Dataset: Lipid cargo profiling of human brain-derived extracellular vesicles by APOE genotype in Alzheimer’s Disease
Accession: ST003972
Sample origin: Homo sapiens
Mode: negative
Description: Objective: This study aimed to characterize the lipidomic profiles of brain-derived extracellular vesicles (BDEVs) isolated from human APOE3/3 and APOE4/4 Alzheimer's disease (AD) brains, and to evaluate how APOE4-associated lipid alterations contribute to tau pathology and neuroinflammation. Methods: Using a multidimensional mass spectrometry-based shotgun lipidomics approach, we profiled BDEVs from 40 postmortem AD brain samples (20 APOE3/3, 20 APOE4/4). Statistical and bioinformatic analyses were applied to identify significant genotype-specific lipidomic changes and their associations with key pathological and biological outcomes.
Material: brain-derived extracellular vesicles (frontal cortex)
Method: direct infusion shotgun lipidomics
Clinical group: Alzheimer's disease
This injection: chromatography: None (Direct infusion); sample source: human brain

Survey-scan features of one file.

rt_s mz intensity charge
2 807.554 1.3e5 -
2 797.519 8.0e4 -
3 628.564 6.2e5 -
3 857.542 2.0e5 -
3 722.515 1.8e5 -
3 764.559 1.7e5 -
3 728.520 1.2e5 -
3 851.640 1.0e5 -
3 824.664 9.0e4 -
3 835.648 8.4e4 -
3 769.520 7.3e4 -
3 783.538 7.3e4 -
3 799.533 1.2e5 -
3 876.654 8.7e4 -
3 874.584 6.9e4 -
3 828.540 6.8e4 -
4 773.555 7.9e4 -
4 886.512 7.5e4 -
4 827.562 1.5e5 -
4 724.531 1.0e5 -
4 890.687 8.5e4 -
4 856.500 8.3e4 -
4 710.473 8.3e4 -
4 763.512 8.0e4 -
4 847.629 7.9e4 -
4 880.612 7.8e4 -
5 830.523 1.9e5 1
5 630.562 1.8e5 -
5 784.515 1.1e5 -
5 868.536 1.0e5 -
5 842.629 9.5e4 -
5 826.680 9.1e4 -
5 762.567 2.5e5 1
5 806.549 1.9e5 -
5 795.599 1.9e5 1
5 779.582 1.5e5 -
5 851.661 1.4e5 -
5 799.567 1.3e5 -
5 935.672 1.3e5 -
5 729.565 1.0e5 -
5 819.616 9.9e4 -
5 841.538 8.9e4 -
5 781.539 8.9e4 -
5 769.572 8.6e4 -
5 827.495 7.6e4 -
5 753.506 7.4e4 -
5 875.680 7.3e4 -
5 697.483 7.1e4 -
5 953.842 6.8e4 -
6 836.621 1.0e5 1
6 859.535 1.6e5 -
6 823.629 8.5e4 -
6 947.516 7.4e4 -
6 965.562 6.9e4 -
7 746.514 1.1e5 -
7 699.480 8.9e4 -
7 599.530 1.5e6 1
7 627.561 1.4e6 -
7 629.558 3.4e5 -
7 728.563 2.1e5 -
7 846.642 2.1e5 -
7 835.628 2.0e5 -
7 701.533 1.8e5 -
7 790.539 1.6e5 -
7 740.539 1.5e5 -
7 878.668 1.1e5 1
7 853.510 9.4e4 -
7 866.660 9.1e4 -
7 830.555 8.7e4 -
7 765.554 8.2e4 -
7 872.533 8.1e4 -
7 903.611 7.8e4 -
7 782.499 7.3e4 -
7 805.523 7.2e4 -
7 751.005 7.2e4 -
7 874.583 6.9e4 -
8 819.493 3.1e5 -
8 890.604 1.0e5 -
8 819.554 1.0e5 -
8 826.560 9.9e4 -
9 820.485 2.0e5 -
9 754.577 1.1e5 -
9 821.536 9.5e4 -
9 559.288 7.0e4 -
9 851.529 9.2e4 -
10 973.786 8.8e4 -
10 890.670 7.2e4 -
10 914.505 7.2e4 -
10 571.498 5.9e5 -
10 825.580 2.1e5 -
10 717.529 1.8e5 -
10 812.510 1.4e5 -
10 862.610 1.2e5 -
10 918.672 1.1e5 -
10 846.623 9.1e4 -
10 723.519 8.9e4 -
10 630.208 6.8e4 -
11 763.527 9.8e4 -
11 865.505 8.7e4 -
11 564.345 7.5e4 -
